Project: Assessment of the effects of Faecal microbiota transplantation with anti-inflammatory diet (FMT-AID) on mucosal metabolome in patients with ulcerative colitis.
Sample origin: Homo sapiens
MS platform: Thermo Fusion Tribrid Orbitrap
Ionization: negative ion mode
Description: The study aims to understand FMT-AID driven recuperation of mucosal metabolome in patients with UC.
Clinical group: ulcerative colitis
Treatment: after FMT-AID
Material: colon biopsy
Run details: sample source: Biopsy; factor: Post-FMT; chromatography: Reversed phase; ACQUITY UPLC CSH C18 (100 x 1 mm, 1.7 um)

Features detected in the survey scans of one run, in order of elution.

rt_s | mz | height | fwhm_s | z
255 | 240.903 | 7.8e3 | 20 | -
255 | 73.029 | 7.6e3 | 100 | -
255 | 338.048 | 7.3e3 | 25 | -
255 | 610.060 | 5.8e3 | 14 | -
256 | 433.123 | 4.8e4 | 11 | -
256 | 486.221 | 3.3e4 | 14 | -
256 | 265.120 | 2.7e4 | 12 | -
256 | 344.040 | 1.9e4 | 41 | -
256 | 185.043 | 1.8e4 | 7 | -
256 | 154.975 | 1.6e4 | 84 | -
256 | 159.030 | 1.3e4 | 130 | -
256 | 203.946 | 1.3e4 | 114 | -
256 | 280.938 | 1.0e4 | 57 | -
256 | 142.925 | 1.0e4 | 140 | -
256 | 232.945 | 9.7e3 | 73 | -
256 | 399.200 | 9.6e3 | 11 | -
256 | 103.920 | 8.9e3 | 32 | -
256 | 198.041 | 6.8e3 | 20 | -
256 | 306.938 | 6.8e3 | 30 | -
258 | 279.099 | 6.3e4 | 11 | -
258 | 118.927 | 3.7e4 | 542 | -
258 | 373.173 | 1.0e4 | 43 | -
260 | 277.087 | 9.9e4 | 9 | -
260 | 355.125 | 6.1e4 | 9 | -
260 | 351.056 | 4.7e4 | 11 | -
260 | 372.115 | 2.9e4 | 9 | -
260 | 261.055 | 2.8e4 | 7 | -
260 | 345.096 | 2.5e4 | 7 | -
260 | 204.942 | 2.5e4 | 116 | -
260 | 238.913 | 2.3e4 | 50 | -
260 | 446.142 | 1.8e4 | 7 | -
260 | 643.117 | 1.2e4 | 7 | -
260 | 115.021 | 1.0e4 | 69 | -
260 | 400.111 | 9.5e3 | 21 | -
260 | 161.082 | 9.1e3 | 7 | -
260 | 123.946 | 7.2e3 | 14 | -
260 | 388.184 | 5.7e3 | 7 | -
262 | 355.000 | 8.7e4 | 13 | 1
262 | 428.068 | 8.1e4 | 9 | -
262 | 245.114 | 5.5e4 | 9 | -
262 | 431.076 | 3.2e4 | 9 | -
262 | 249.049 | 3.2e4 | 11 | -
262 | 310.002 | 3.2e4 | 11 | -
262 | 138.987 | 3.0e4 | 52 | -
262 | 214.049 | 2.9e4 | 300 | -
262 | 633.087 | 2.8e4 | 48 | -
262 | 616.091 | 2.7e4 | 11 | -
262 | 542.061 | 2.6e4 | 9 | -
262 | 360.072 | 2.6e4 | 20 | -
262 | 316.152 | 2.5e4 | 13 | -
262 | 223.073 | 2.5e4 | 7 | -
262 | 376.982 | 2.0e4 | 11 | -
262 | 213.125 | 2.0e4 | 16 | -
262 | 354.106 | 1.9e4 | 25 | -
262 | 246.994 | 1.8e4 | 9 | -
262 | 318.010 | 1.8e4 | 9 | -
262 | 272.125 | 1.7e4 | 9 | -
262 | 313.998 | 1.5e4 | 11 | -
262 | 306.999 | 1.2e4 | 7 | -
262 | 436.022 | 1.1e4 | 7 | -
262 | 423.988 | 1.1e4 | 11 | -
262 | 278.052 | 1.1e4 | 9 | -
262 | 479.190 | 1.1e4 | 12 | -
262 | 184.993 | 1.0e4 | 137 | -
262 | 309.005 | 8.4e3 | 7 | -
262 | 162.933 | 7.8e3 | 9 | -
262 | 324.529 | 6.5e3 | 25 | -
262 | 696.260 | 5.9e3 | 12 | -
263 | 362.017 | 8.1e4 | 11 | 1
263 | 300.047 | 6.8e4 | 11 | -
263 | 593.147 | 6.7e4 | 7 | -
263 | 337.044 | 6.2e4 | 50 | -
263 | 312.003 | 4.4e4 | 13 | -
263 | 430.005 | 3.6e4 | 13 | -
263 | 164.957 | 3.6e4 | 172 | -
263 | 91.013 | 3.6e4 | 27 | -
263 | 263.997 | 2.6e4 | 9 | -
263 | 404.982 | 2.6e4 | 14 | -
263 | 422.987 | 2.3e4 | 14 | -
263 | 368.034 | 2.3e4 | 11 | -
263 | 445.120 | 2.1e4 | 7 | -
263 | 274.141 | 1.9e4 | 18 | -
263 | 376.119 | 1.7e4 | 7 | -
263 | 265.004 | 1.6e4 | 11 | -
263 | 147.045 | 1.5e4 | 9 | -
263 | 496.055 | 1.4e4 | 7 | -
263 | 220.007 | 1.2e4 | 7 | -
263 | 536.212 | 1.2e4 | 7 | -
263 | 353.021 | 1.1e4 | 9 | -
263 | 472.078 | 1.1e4 | 7 | -
263 | 173.009 | 1.1e4 | 46 | -
263 | 351.133 | 9.2e3 | 7 | -
263 | 173.045 | 9.0e3 | 45 | -
263 | 254.917 | 7.8e3 | 30 | -
263 | 484.958 | 7.7e3 | 7 | -
265 | 655.114 | 4.3e4 | 9 | -
265 | 437.583 | 4.1e4 | 7 | -
265 | 192.034 | 2.5e4 | 13 | -
265 | 435.126 | 2.5e4 | 9 | -
265 | 358.977 | 2.0e4 | 11 | -
